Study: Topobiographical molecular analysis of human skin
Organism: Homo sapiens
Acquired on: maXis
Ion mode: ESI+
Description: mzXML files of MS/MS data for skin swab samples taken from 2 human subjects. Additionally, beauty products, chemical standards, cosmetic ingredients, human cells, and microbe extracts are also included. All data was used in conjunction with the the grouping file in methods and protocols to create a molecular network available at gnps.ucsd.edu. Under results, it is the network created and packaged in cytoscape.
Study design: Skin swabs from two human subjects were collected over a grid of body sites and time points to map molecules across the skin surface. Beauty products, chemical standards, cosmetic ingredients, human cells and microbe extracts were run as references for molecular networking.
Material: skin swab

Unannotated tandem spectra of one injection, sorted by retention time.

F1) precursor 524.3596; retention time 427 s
-----
133.084[25.6]
177.109[8.3]
178.092[8.4]
285.276[7.1]
399.271[7.1]
406.255[7.4]
512.870[52.1]
513.373[55.6]
513.870[19.1]
515.348[31.9]
515.853[29.0]
516.354[11.1]
521.215[99.8]
521.381[54.4]
521.887[66.1]
522.217[100.0]
522.384[39.3]
524.363[79.6]
-----

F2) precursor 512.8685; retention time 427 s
-----
105.033[15.5]
113.135[6.5]
123.043[8.0]
133.086[13.6]
177.090[100.0]
178.094[5.5]
241.124[5.3]
243.155[15.6]
265.163[6.0]
285.279[8.3]
377.195[33.5]
415.252[8.6]
499.227[33.5]
504.345[7.6]
509.843[5.5]
510.336[6.1]
511.331[6.3]
512.870[52.8]
-----

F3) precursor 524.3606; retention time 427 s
-----
133.086[3.8]
177.087[4.7]
177.112[3.8]
414.760[4.8]
417.243[4.4]
512.871[30.3]
513.371[20.0]
513.869[6.7]
514.371[5.1]
515.348[14.7]
515.848[9.5]
516.362[6.2]
521.213[100.0]
521.382[38.2]
521.885[45.6]
522.218[53.3]
522.385[16.8]
524.364[34.9]
-----

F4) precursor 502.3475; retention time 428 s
-----
133.085[18.8]
177.090[72.3]
178.091[15.1]
384.232[11.5]
395.227[11.4]
468.844[11.4]
482.339[10.0]
490.857[65.4]
491.358[65.3]
491.862[13.6]
492.356[15.4]
493.335[63.4]
493.836[59.1]
494.337[22.3]
499.368[100.0]
499.872[48.8]
500.371[25.9]
502.350[95.0]
-----

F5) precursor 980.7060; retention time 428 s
-----
117.068[4.6]
125.085[5.0]
221.153[4.6]
243.138[4.8]
255.211[5.0]
257.149[5.0]
293.210[7.9]
351.335[4.8]
486.310[5.4]
498.227[5.4]
594.325[4.8]
601.413[4.8]
623.286[5.0]
667.540[5.9]
963.678[11.9]
964.662[5.6]
964.706[5.9]
980.711[100.0]
-----

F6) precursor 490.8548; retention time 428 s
-----
133.084[21.8]
177.110[21.4]
201.112[15.0]
265.182[13.2]
273.168[16.5]
285.277[13.2]
295.691[12.8]
329.314[14.3]
330.249[14.3]
333.185[12.4]
384.237[31.6]
392.749[39.5]
393.245[15.0]
453.360[13.2]
482.347[23.3]
482.846[13.5]
488.343[16.9]
490.858[100.0]
-----

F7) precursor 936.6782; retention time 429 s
-----
113.125[2.9]
117.071[4.5]
133.085[5.5]
169.104[3.2]
203.065[3.0]
209.123[2.9]
224.166[2.9]
228.182[2.9]
383.238[3.5]
408.986[3.0]
439.252[3.6]
631.162[3.0]
636.322[2.9]
700.820[3.0]
919.649[9.4]
920.667[5.6]
921.668[5.1]
936.685[100.0]
-----

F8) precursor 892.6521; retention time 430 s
-----
106.080[1.2]
129.072[1.1]
133.085[2.0]
219.121[1.2]
221.139[1.8]
229.093[1.1]
285.281[1.8]
373.312[1.3]
377.190[1.3]
397.253[1.4]
457.280[1.1]
597.358[1.3]
622.283[1.4]
875.623[6.2]
876.640[3.3]
877.619[1.7]
889.523[1.3]
892.657[100.0]
-----

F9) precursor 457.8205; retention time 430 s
-----
127.148[7.0]
133.084[14.7]
177.111[9.0]
254.139[12.2]
276.155[8.2]
298.167[7.4]
340.204[9.2]
348.719[11.2]
351.199[23.6]
351.702[9.9]
446.831[60.8]
447.328[36.0]
447.834[18.8]
449.308[100.0]
449.809[30.9]
455.344[32.4]
455.843[16.8]
457.822[85.4]
-----

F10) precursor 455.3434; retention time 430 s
-----
133.085[17.7]
197.221[7.2]
199.122[8.3]
210.115[8.2]
232.127[7.3]
254.140[14.2]
325.288[8.3]
340.210[17.2]
351.199[25.0]
351.704[11.9]
446.829[100.0]
447.330[71.1]
447.836[23.9]
449.308[69.3]
449.807[45.8]
450.310[14.9]
453.331[8.2]
455.342[51.9]
-----

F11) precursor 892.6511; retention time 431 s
-----
103.089[4.5]
133.084[6.3]
135.118[3.8]
145.099[4.0]
149.095[3.8]
261.191[5.3]
278.011[4.2]
353.238[4.3]
415.259[4.0]
415.360[4.0]
545.246[4.3]
797.688[4.3]
875.518[5.5]
875.623[13.6]
876.632[6.1]
889.547[4.7]
890.633[4.3]
892.656[100.0]
-----

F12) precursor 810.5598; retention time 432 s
-----
105.031[5.2]
111.041[2.7]
177.090[14.8]
178.091[4.7]
201.110[5.8]
273.166[4.4]
311.145[3.3]
377.193[5.0]
417.180[3.8]
473.264[3.4]
577.307[3.2]
601.310[5.9]
777.405[4.5]
795.431[3.8]
806.610[12.4]
807.611[7.4]
808.617[3.8]
810.563[100.0]
-----

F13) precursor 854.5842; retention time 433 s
-----
123.041[14.4]
137.062[12.4]
147.082[18.3]
177.089[20.3]
178.094[17.3]
257.152[12.9]
265.949[13.4]
299.063[21.3]
383.211[18.3]
425.228[12.9]
443.148[12.9]
451.326[12.4]
577.305[18.3]
631.267[12.9]
850.643[30.7]
851.638[17.3]
852.662[16.8]
854.585[100.0]
-----

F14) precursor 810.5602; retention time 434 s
-----
105.031[17.4]
111.041[14.9]
177.090[52.7]
178.093[16.7]
183.098[20.3]
201.112[29.5]
255.158[13.9]
273.169[12.5]
365.144[11.7]
377.198[30.6]
473.270[11.4]
483.359[11.7]
577.289[12.8]
777.397[19.6]
795.413[12.5]
806.613[14.6]
807.624[13.2]
810.561[100.0]
-----

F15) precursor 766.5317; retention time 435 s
-----
104.069[4.0]
121.064[4.2]
133.078[5.7]
168.095[3.8]
171.124[4.3]
195.137[4.3]
221.102[4.2]
280.173[3.8]
283.163[4.0]
337.107[5.0]
363.194[4.2]
365.140[8.0]
423.284[4.8]
577.400[4.8]
659.474[4.0]
762.582[11.4]
763.591[4.8]
766.535[100.0]
-----

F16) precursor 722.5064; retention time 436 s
-----
105.033[7.6]
107.084[4.7]
108.080[4.5]
177.088[5.7]
178.098[4.7]
228.125[4.2]
337.106[5.4]
369.137[4.2]
381.106[6.0]
450.359[4.2]
473.264[4.9]
678.492[4.5]
702.535[5.9]
718.558[11.1]
719.442[5.2]
719.564[7.7]
720.562[4.7]
722.509[100.0]
-----

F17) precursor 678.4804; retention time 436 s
-----
109.099[3.6]
135.118[2.3]
149.129[2.2]
151.111[2.2]
224.098[2.8]
265.194[4.2]
283.265[2.3]
337.102[28.5]
338.105[3.5]
346.211[2.4]
365.135[71.6]
366.137[12.0]
500.389[2.8]
674.530[3.0]
675.448[2.3]
675.535[6.7]
676.545[2.4]
678.482[100.0]
-----

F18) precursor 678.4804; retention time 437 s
-----
102.066[3.5]
105.033[4.0]
137.134[3.6]
159.111[3.5]
215.179[3.6]
337.103[42.4]
338.107[11.0]
365.134[100.0]
366.139[25.2]
375.193[3.3]
440.344[3.3]
451.357[3.5]
657.492[4.0]
658.508[6.4]
674.534[6.0]
675.535[6.8]
676.454[4.5]
678.482[84.9]
-----

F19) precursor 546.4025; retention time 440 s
-----
123.116[3.9]
172.098[3.7]
225.111[4.0]
261.149[4.2]
265.142[4.6]
285.936[3.9]
287.289[4.2]
289.149[5.1]
313.189[4.4]
321.103[3.9]
337.105[6.1]
338.098[3.9]
361.246[4.0]
369.142[5.2]
379.209[4.2]
380.239[4.2]
486.305[3.9]
546.405[100.0]
-----

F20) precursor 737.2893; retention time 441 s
-----
146.114[5.6]
149.108[6.8]
171.119[5.4]
183.125[6.6]
201.137[5.1]
213.117[6.1]
247.238[5.1]
255.211[5.1]
277.219[5.4]
319.210[6.4]
342.047[5.6]
440.303[5.6]
587.626[6.8]
733.474[7.3]
734.470[7.8]
735.444[7.8]
735.499[14.2]
737.294[100.0]
-----

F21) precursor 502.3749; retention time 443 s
-----
105.032[41.7]
133.099[16.2]
135.095[11.1]
149.138[10.6]
161.084[11.1]
177.089[75.4]
178.091[25.0]
192.083[11.6]
245.130[16.2]
246.142[10.6]
337.087[12.0]
368.156[11.1]
378.195[16.7]
473.293[11.1]
481.350[11.1]
487.323[11.6]
499.360[15.3]
502.377[100.0]
-----

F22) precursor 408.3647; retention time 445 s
-----
127.146[6.8]
133.083[10.8]
141.165[7.9]
171.145[6.8]
175.011[10.2]
177.090[9.6]
195.121[40.8]
196.127[8.2]
233.031[6.8]
241.253[7.9]
251.044[17.3]
273.162[10.5]
285.217[6.8]
285.280[9.6]
286.293[7.4]
303.283[8.2]
391.339[100.0]
392.343[28.3]
-----

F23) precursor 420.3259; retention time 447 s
-----
101.057[3.5]
106.072[4.1]
111.045[3.7]
147.118[3.7]
165.161[3.5]
170.833[4.3]
171.023[3.4]
171.109[3.4]
171.136[100.0]
172.142[7.4]
326.178[3.7]
339.251[4.0]
356.703[3.5]
401.214[12.6]
402.232[4.0]
403.314[5.7]
417.184[11.4]
418.187[13.8]
-----

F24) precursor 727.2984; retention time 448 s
-----
97.067[8.6]
123.083[6.2]
136.067[6.4]
145.102[5.7]
159.111[6.7]
337.102[100.0]
338.109[20.7]
354.701[6.4]
365.126[11.8]
369.133[6.2]
415.226[9.1]
440.282[6.4]
541.362[6.2]
544.777[5.9]
673.409[5.7]
723.325[25.4]
724.330[19.0]
725.458[5.7]
-----

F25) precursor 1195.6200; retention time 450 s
-----
111.043[15.8]
129.054[21.5]
177.090[78.1]
183.101[22.5]
201.111[100.0]
202.115[16.6]
255.156[38.3]
273.167[32.6]
377.194[62.5]
378.201[15.7]
401.216[43.9]
473.269[25.5]
577.300[16.3]
601.323[21.4]
801.424[22.7]
1001.529[20.6]
1002.540[17.9]
1195.629[26.4]
-----

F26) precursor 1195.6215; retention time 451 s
-----
111.044[35.1]
177.089[88.0]
178.090[32.0]
183.100[28.6]
201.110[100.0]
255.156[44.0]
273.167[47.7]
274.171[20.6]
377.196[49.9]
401.220[45.2]
473.275[22.2]
577.302[29.5]
601.318[35.7]
778.413[19.4]
801.426[36.0]
1001.539[25.2]
1177.609[23.7]
1195.617[20.6]
-----

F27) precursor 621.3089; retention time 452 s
-----
111.048[8.6]
123.043[8.3]
133.085[8.0]
177.091[21.9]
201.111[7.7]
233.081[10.8]
251.042[7.7]
295.147[7.7]
298.246[7.7]
323.044[9.9]
349.284[8.0]
417.186[8.0]
523.417[10.2]
540.443[15.1]
617.289[11.7]
618.296[57.4]
619.290[15.4]
621.316[100.0]
-----

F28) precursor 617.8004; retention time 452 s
-----
105.032[20.7]
111.042[20.7]
123.044[22.2]
177.090[52.2]
317.167[25.1]
337.099[22.7]
377.198[100.0]
378.200[25.1]
399.182[31.5]
401.212[21.2]
473.282[29.1]
481.156[26.1]
498.273[20.7]
540.444[20.7]
599.333[59.6]
601.315[27.1]
615.403[20.7]
615.449[21.7]
-----

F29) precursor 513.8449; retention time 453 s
-----
95.085[3.7]
105.032[17.0]
123.039[3.8]
177.090[100.0]
178.093[11.3]
182.082[3.8]
254.145[3.7]
309.276[15.8]
310.285[3.8]
377.195[16.1]
499.231[12.2]
502.861[3.8]
503.364[4.2]
505.334[4.5]
505.833[4.6]
511.370[18.9]
511.868[9.4]
513.848[21.1]
-----

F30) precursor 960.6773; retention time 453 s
-----
111.112[3.4]
135.110[3.4]
169.086[4.0]
191.104[3.6]
231.159[3.7]
254.037[3.6]
309.278[51.2]
310.278[3.7]
407.183[3.7]
423.193[3.6]
455.153[3.6]
467.313[3.9]
590.903[3.9]
674.059[4.3]
943.658[3.6]
944.650[4.7]
957.599[3.6]
960.685[100.0]
-----

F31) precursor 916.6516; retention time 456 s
-----
105.032[38.9]
177.090[96.4]
247.931[25.4]
309.277[64.7]
310.273[33.3]
319.935[22.6]
321.930[34.1]
377.191[22.6]
433.946[17.9]
438.352[16.7]
453.947[17.1]
481.399[17.1]
565.966[24.2]
577.296[32.9]
657.973[16.3]
677.974[67.0]
789.990[78.2]
916.660[100.0]
-----

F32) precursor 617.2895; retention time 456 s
-----
105.032[7.3]
106.033[4.6]
177.091[9.7]
178.094[9.2]
274.179[4.3]
280.206[4.4]
291.066[4.3]
307.146[4.4]
337.108[5.3]
369.145[4.3]
377.196[10.4]
379.201[5.8]
428.255[4.3]
500.243[4.4]
614.503[5.3]
615.415[5.3]
615.457[5.3]
617.293[100.0]
-----

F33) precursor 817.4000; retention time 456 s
-----
105.033[4.0]
143.083[3.8]
174.147[4.1]
175.108[4.8]
177.088[10.0]
201.114[4.5]
365.137[4.8]
442.207[4.7]
495.257[4.4]
545.239[4.4]
546.238[5.5]
599.298[6.0]
695.364[5.6]
697.923[4.0]
721.506[11.7]
722.513[7.0]
814.449[4.1]
817.400[100.0]
-----

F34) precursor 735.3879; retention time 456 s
-----
107.084[5.7]
142.119[6.5]
203.181[6.0]
215.068[7.1]
259.007[7.3]
267.169[8.2]
335.144[6.5]
347.181[6.0]
349.169[6.8]
377.256[6.0]
422.232[6.5]
425.342[6.0]
475.363[6.5]
502.417[6.0]
571.206[6.5]
615.436[21.2]
708.504[6.2]
735.389[100.0]
-----

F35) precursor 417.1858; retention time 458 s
-----
101.057[3.5]
105.032[2.9]
107.085[2.0]
111.042[3.5]
129.059[2.1]
149.021[2.0]
198.034[2.3]
201.106[2.1]
266.169[2.1]
295.195[2.1]
331.220[3.9]
399.353[2.8]
400.362[3.4]
401.216[16.8]
402.222[4.9]
414.432[2.4]
415.438[3.0]
417.187[100.0]
-----

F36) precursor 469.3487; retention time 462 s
-----
105.098[60.4]
157.185[36.8]
175.208[25.0]
177.202[100.0]
178.204[43.8]
185.130[28.5]
213.248[41.0]
215.179[18.8]
215.249[20.8]
239.300[20.8]
339.400[20.8]
377.435[21.5]
378.442[22.2]
380.343[20.1]
408.428[18.8]
427.481[18.8]
449.662[62.5]
451.667[24.3]
-----

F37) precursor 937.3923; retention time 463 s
-----
91.110[71.4]
216.172[67.8]
220.208[67.8]
249.307[71.4]
273.339[92.9]
321.374[75.0]
371.181[71.4]
414.675[71.4]
467.656[75.0]
505.098[100.0]
533.557[85.7]
547.730[78.5]
623.676[92.9]
756.051[78.5]
775.993[89.3]
782.032[75.0]
923.034[71.4]
935.435[96.4]
-----

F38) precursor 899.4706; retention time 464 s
-----
101.123[3.8]
105.099[26.7]
106.103[6.1]
111.111[9.4]
123.121[8.2]
129.135[3.7]
177.202[100.0]
178.204[5.8]
201.240[5.5]
377.432[50.4]
378.436[15.1]
577.662[31.9]
578.675[11.7]
579.667[5.6]
705.790[7.3]
706.804[3.7]
777.890[8.2]
778.898[4.2]
-----

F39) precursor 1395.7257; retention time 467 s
-----
177.202[55.4]
178.207[22.8]
201.238[100.0]
202.243[20.3]
255.316[33.7]
273.341[31.2]
377.432[54.0]
378.438[26.4]
383.449[18.8]
401.469[82.2]
402.478[17.7]
473.569[24.3]
577.665[23.2]
601.701[17.0]
602.706[18.8]
777.895[27.9]
1002.181[17.7]
1378.591[19.6]
-----

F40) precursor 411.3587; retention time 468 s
-----
105.099[29.1]
105.135[9.3]
111.122[9.3]
119.162[9.7]
121.143[13.2]
132.173[10.1]
156.190[9.7]
157.201[16.3]
168.201[9.7]
177.201[100.0]
178.207[16.7]
201.241[18.5]
252.213[23.4]
273.207[19.8]
273.339[27.3]
278.280[14.5]
377.433[11.0]
396.673[13.2]
-----

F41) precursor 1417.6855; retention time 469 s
-----
173.203[37.3]
177.197[56.7]
183.214[35.8]
201.239[35.8]
219.265[38.8]
232.286[37.3]
377.433[40.3]
401.470[56.7]
402.484[37.3]
473.574[55.2]
578.658[41.8]
801.897[37.3]
1404.195[37.3]
1413.635[47.8]
1413.691[67.2]
1414.665[100.0]
1415.648[91.1]
1417.692[37.3]
-----

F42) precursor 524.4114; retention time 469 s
-----
106.143[4.1]
117.143[4.1]
133.170[4.4]
177.130[4.0]
177.195[5.8]
227.267[3.8]
228.269[4.0]
249.304[4.1]
267.283[5.6]
341.400[4.6]
369.879[3.8]
473.740[4.0]
479.703[7.1]
510.741[4.0]
521.545[100.0]
521.677[12.4]
522.547[57.5]
522.678[6.3]
-----

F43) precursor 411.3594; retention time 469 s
-----
91.119[13.4]
105.098[27.4]
106.102[11.8]
107.115[12.9]
108.119[14.5]
123.121[11.8]
130.157[11.8]
134.147[14.0]
153.163[12.4]
177.201[100.0]
178.204[20.4]
201.235[17.2]
273.196[23.1]
273.342[13.4]
295.358[13.4]
329.255[12.4]
395.653[12.9]
396.674[17.7]
-----

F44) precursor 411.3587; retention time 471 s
-----
97.123[12.5]
105.098[51.3]
106.106[14.4]
121.141[12.5]
130.162[13.7]
157.195[22.5]
167.187[14.4]
175.125[21.9]
177.202[100.0]
178.207[19.4]
182.224[17.5]
201.240[16.2]
251.204[23.8]
252.217[17.5]
273.199[23.8]
273.338[45.6]
377.431[13.1]
396.667[46.2]
-----

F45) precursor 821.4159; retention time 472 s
-----
105.065[14.6]
111.080[11.2]
177.146[49.8]
252.238[11.6]
295.246[15.4]
345.237[11.2]
365.255[22.5]
411.488[18.7]
441.346[14.2]
479.507[13.5]
578.490[21.7]
599.473[29.2]
617.481[22.9]
618.503[30.7]
817.653[84.3]
817.858[13.1]
818.664[100.0]
819.668[37.1]
-----

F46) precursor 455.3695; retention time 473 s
-----
105.032[7.9]
109.101[8.2]
121.097[7.9]
151.098[11.5]
158.130[7.3]
173.128[7.3]
175.015[20.9]
177.093[9.7]
191.181[7.3]
199.132[11.8]
219.111[7.6]
221.229[11.8]
239.237[7.6]
282.267[7.6]
313.267[11.2]
361.334[20.0]
413.185[13.6]
455.371[100.0]
-----

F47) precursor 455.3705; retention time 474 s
-----
97.105[5.5]
105.071[4.2]
107.086[5.5]
125.091[4.6]
127.112[4.8]
133.087[4.2]
137.092[4.2]
143.107[4.4]
147.022[4.4]
149.053[6.2]
175.015[16.5]
177.086[4.6]
199.129[10.6]
201.152[4.6]
213.151[5.1]
361.329[16.1]
413.189[9.9]
455.372[100.0]
-----

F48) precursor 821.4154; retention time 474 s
-----
105.032[6.5]
177.090[16.7]
201.108[4.7]
245.142[4.9]
345.127[6.5]
365.136[14.1]
477.240[8.3]
599.278[25.5]
600.285[5.1]
617.298[7.6]
618.293[7.0]
801.464[5.8]
817.397[28.6]
818.397[34.6]
819.410[14.4]
819.550[9.1]
819.592[7.6]
821.418[100.0]
-----

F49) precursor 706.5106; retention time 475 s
-----
160.103[4.5]
197.126[4.1]
201.109[6.7]
232.112[4.8]
345.242[4.5]
365.133[100.0]
366.135[21.8]
367.141[8.2]
372.253[4.6]
380.305[4.5]
401.220[7.9]
431.226[6.4]
455.360[5.7]
503.327[4.8]
542.444[6.4]
702.490[5.7]
702.555[4.1]
706.509[23.9]
-----

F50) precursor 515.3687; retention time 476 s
-----
101.059[2.8]
105.033[15.8]
106.035[4.4]
123.040[3.0]
147.117[3.2]
177.090[100.0]
178.094[11.8]
179.093[3.5]
191.174[3.1]
207.097[2.8]
213.108[4.0]
377.194[22.4]
378.194[6.9]
395.325[3.7]
498.387[2.8]
499.235[3.7]
513.262[11.8]
515.372[7.4]
-----

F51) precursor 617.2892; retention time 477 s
-----
105.032[3.9]
141.111[2.4]
177.091[2.8]
185.127[2.5]
189.998[2.3]
265.084[2.8]
299.253[2.6]
319.185[2.9]
377.198[5.3]
402.214[2.4]
448.236[3.2]
599.341[5.6]
601.315[2.5]
602.328[3.6]
613.504[4.2]
614.494[4.5]
615.427[2.4]
617.293[100.0]
-----

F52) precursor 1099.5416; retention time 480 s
-----
105.032[24.0]
111.042[6.7]
177.090[100.0]
178.094[21.8]
183.100[6.5]
201.111[16.4]
255.158[7.8]
377.195[72.8]
378.196[24.8]
401.218[8.6]
577.299[43.3]
578.302[15.3]
777.408[32.1]
778.405[12.9]
779.412[9.4]
905.447[13.6]
906.453[7.0]
1099.546[8.1]
-----

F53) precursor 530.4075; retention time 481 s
-----
129.056[5.0]
135.076[5.7]
155.102[5.7]
227.126[12.7]
241.144[8.0]
245.142[8.2]
258.154[5.0]
261.705[5.0]
284.174[5.0]
299.308[5.0]
312.743[6.8]
313.273[8.0]
327.283[5.0]
373.224[5.7]
451.419[6.6]
497.381[11.1]
498.389[6.1]
530.407[100.0]
-----

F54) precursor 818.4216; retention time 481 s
-----
177.087[85.1]
201.110[58.2]
273.165[82.1]
365.133[100.0]
377.199[98.5]
401.215[79.1]
455.265[50.8]
512.260[56.7]
569.260[64.2]
577.299[53.8]
578.297[52.2]
601.321[65.7]
649.348[62.7]
814.637[61.2]
815.467[55.2]
815.939[59.7]
816.460[91.1]
816.597[52.2]
-----

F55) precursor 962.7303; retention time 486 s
-----
122.068[7.2]
140.027[8.0]
173.152[6.6]
177.089[7.2]
185.132[6.9]
203.102[7.2]
227.171[6.6]
233.019[6.3]
283.176[6.3]
289.236[8.0]
471.372[8.0]
505.338[12.1]
522.218[11.8]
523.383[10.3]
577.272[6.6]
945.682[6.9]
958.671[8.0]
962.733[100.0]
-----

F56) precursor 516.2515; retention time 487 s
-----
105.032[24.8]
106.037[4.6]
123.042[5.0]
124.045[3.0]
167.076[3.0]
177.089[100.0]
178.094[8.3]
179.093[5.4]
239.232[3.6]
377.194[24.8]
378.194[5.5]
393.153[3.0]
477.300[4.8]
481.345[3.3]
495.407[3.3]
499.227[4.5]
513.270[5.0]
514.275[5.8]
-----

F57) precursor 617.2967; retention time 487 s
-----
105.033[11.2]
106.035[3.5]
109.101[6.0]
111.042[5.7]
129.051[3.4]
158.112[3.5]
177.089[5.7]
201.113[5.3]
201.149[4.2]
243.206[3.8]
309.282[3.2]
342.205[4.0]
377.189[10.9]
386.237[3.8]
412.323[3.4]
415.214[3.6]
601.325[12.3]
617.294[100.0]
-----

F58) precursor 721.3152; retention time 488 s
-----
95.085[1.6]
105.032[6.0]
106.035[2.2]
109.099[1.4]
123.041[2.3]
177.089[12.7]
178.096[3.0]
201.120[1.5]
203.184[1.7]
377.193[5.5]
378.199[3.0]
399.174[1.7]
440.716[1.4]
578.310[2.0]
600.285[1.8]
718.362[2.2]
719.486[1.9]
721.319[100.0]
-----

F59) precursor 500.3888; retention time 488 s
-----
105.031[42.3]
123.045[9.0]
139.110[9.7]
167.104[9.0]
177.088[100.0]
178.091[12.7]
192.108[14.3]
209.116[43.7]
227.127[12.0]
243.008[8.7]
377.197[10.3]
378.189[8.7]
459.332[11.3]
460.322[11.3]
465.358[16.3]
466.363[11.7]
483.367[29.7]
484.374[9.0]
-----

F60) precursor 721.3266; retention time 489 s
-----
105.031[5.4]
111.040[2.2]
123.043[2.8]
177.089[11.6]
178.093[1.9]
179.094[1.7]
237.155[1.5]
244.147[1.4]
249.259[1.4]
377.195[4.7]
378.190[3.9]
423.217[1.6]
474.137[2.4]
717.373[1.4]
718.371[1.7]
719.202[1.8]
719.491[2.3]
721.319[100.0]
-----

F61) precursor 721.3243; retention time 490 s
-----
105.032[11.7]
111.043[3.5]
177.088[14.3]
178.093[4.4]
179.094[2.4]
223.881[1.8]
247.129[1.6]
250.245[1.7]
255.153[1.6]
273.153[2.1]
283.261[3.6]
378.196[2.1]
379.196[2.2]
381.112[3.2]
718.366[2.8]
718.485[2.4]
719.490[1.9]
721.319[100.0]
-----

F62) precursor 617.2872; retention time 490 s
-----
105.033[6.1]
111.045[5.3]
122.099[2.9]
123.043[4.5]
167.189[2.7]
177.091[5.2]
191.183[2.9]
201.108[8.0]
202.111[4.6]
227.132[3.1]
240.159[3.0]
377.198[8.2]
378.201[3.2]
461.755[3.0]
579.473[3.3]
601.319[3.8]
602.319[3.0]
617.294[100.0]
-----

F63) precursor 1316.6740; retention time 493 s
-----
105.032[12.8]
111.043[9.0]
177.089[100.0]
178.093[11.1]
183.101[16.9]
201.112[27.1]
255.157[24.7]
377.195[80.3]
378.198[23.6]
383.206[11.7]
401.213[19.9]
455.268[7.3]
577.296[14.4]
745.342[6.1]
799.387[6.8]
945.448[9.3]
999.493[8.1]
1316.677[97.7]
-----

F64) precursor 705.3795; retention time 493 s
-----
163.074[7.2]
177.092[13.3]
227.129[7.2]
239.080[10.9]
267.007[8.2]
309.131[8.4]
365.134[100.0]
366.141[23.2]
405.291[14.2]
483.361[6.6]
585.433[20.9]
586.433[11.5]
587.449[6.8]
605.448[6.8]
626.496[7.2]
703.456[6.8]
703.494[7.4]
705.384[84.8]
-----

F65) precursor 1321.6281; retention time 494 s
-----
177.089[4.9]
255.156[3.0]
377.194[5.1]
378.198[3.2]
545.234[3.5]
745.341[4.0]
799.382[4.3]
800.384[2.2]
945.449[3.2]
946.438[2.9]
947.438[2.2]
999.490[2.1]
1199.597[3.1]
1316.665[2.4]
1317.690[4.0]
1318.693[4.4]
1319.681[2.9]
1321.632[100.0]
-----

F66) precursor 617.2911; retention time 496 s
-----
97.036[2.8]
111.043[4.6]
122.066[2.3]
137.034[2.5]
157.121[2.5]
161.131[2.5]
177.091[6.5]
227.129[2.4]
274.165[4.0]
293.184[2.4]
346.118[2.8]
385.364[3.0]
473.310[2.5]
584.432[2.5]
601.319[5.8]
606.943[4.2]
615.425[2.4]
617.292[100.0]
-----

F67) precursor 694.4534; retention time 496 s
-----
105.033[24.5]
155.129[16.8]
175.150[16.1]
177.088[21.7]
193.112[15.4]
202.125[16.8]
227.129[16.1]
377.195[19.6]
401.217[18.9]
474.135[28.7]
509.385[42.7]
639.099[17.5]
679.478[35.0]
680.490[25.2]
691.435[17.5]
691.504[37.8]
692.498[23.1]
694.455[100.0]
-----

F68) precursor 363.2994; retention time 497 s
-----
91.050[13.1]
105.033[70.4]
163.074[100.0]
164.076[39.3]
165.085[13.8]
194.014[13.8]
204.999[13.8]
209.044[14.5]
217.085[13.8]
230.980[15.2]
239.131[13.8]
243.094[26.2]
244.100[14.5]
255.191[15.9]
348.337[13.8]
-----

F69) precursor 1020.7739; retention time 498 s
-----
115.111[7.0]
177.088[12.2]
273.169[10.4]
383.211[8.8]
423.198[8.3]
495.260[9.8]
545.231[10.4]
641.326[9.1]
696.354[13.7]
745.342[7.5]
746.350[7.3]
799.389[16.3]
801.392[8.3]
818.402[7.8]
1017.501[98.4]
1017.695[11.9]
1018.507[100.0]
1020.772[61.1]
-----

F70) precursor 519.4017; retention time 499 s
-----
105.032[25.6]
115.112[10.7]
117.089[8.1]
123.042[5.7]
177.089[100.0]
178.093[20.8]
377.196[21.7]
378.200[8.8]
379.200[6.2]
499.233[10.8]
500.246[9.8]
510.893[21.0]
511.393[9.6]
511.898[12.0]
513.366[5.9]
516.257[22.7]
517.260[11.7]
519.404[9.1]
-----

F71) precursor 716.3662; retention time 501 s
-----
103.055[2.9]
105.032[36.2]
111.044[6.7]
123.044[8.4]
177.089[100.0]
178.095[10.7]
377.195[49.2]
378.196[6.1]
379.204[6.6]
505.241[8.5]
506.238[2.9]
523.248[3.2]
577.296[21.9]
578.304[6.7]
699.342[4.6]
713.370[8.3]
714.536[4.6]
716.360[31.8]
-----

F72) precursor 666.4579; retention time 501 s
-----
97.099[17.6]
105.031[20.9]
149.141[12.8]
177.089[31.0]
201.111[21.4]
227.201[18.2]
234.216[12.8]
268.972[12.8]
328.689[13.4]
365.139[13.9]
377.197[23.5]
473.206[13.4]
599.423[13.4]
657.658[13.4]
663.476[24.6]
663.980[17.1]
664.509[28.3]
666.462[100.0]
-----

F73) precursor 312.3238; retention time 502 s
-----
105.035[5.8]
147.116[5.0]
149.058[27.0]
151.107[5.5]
163.143[6.6]
186.183[6.8]
193.163[6.8]
250.223[5.8]
252.161[5.5]
269.250[5.2]
289.697[6.0]
293.220[5.0]
297.207[5.2]
310.143[5.5]
310.304[5.5]
312.324[100.0]
-----

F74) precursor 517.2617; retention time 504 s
-----
91.054[2.8]
105.032[13.9]
111.047[2.4]
123.042[4.7]
177.090[100.0]
178.092[18.2]
179.097[4.5]
204.999[2.3]
227.180[2.5]
377.194[21.0]
378.199[3.4]
379.198[3.3]
419.267[2.4]
477.305[3.6]
481.388[4.9]
483.359[2.7]
499.226[7.1]
515.272[5.7]
-----
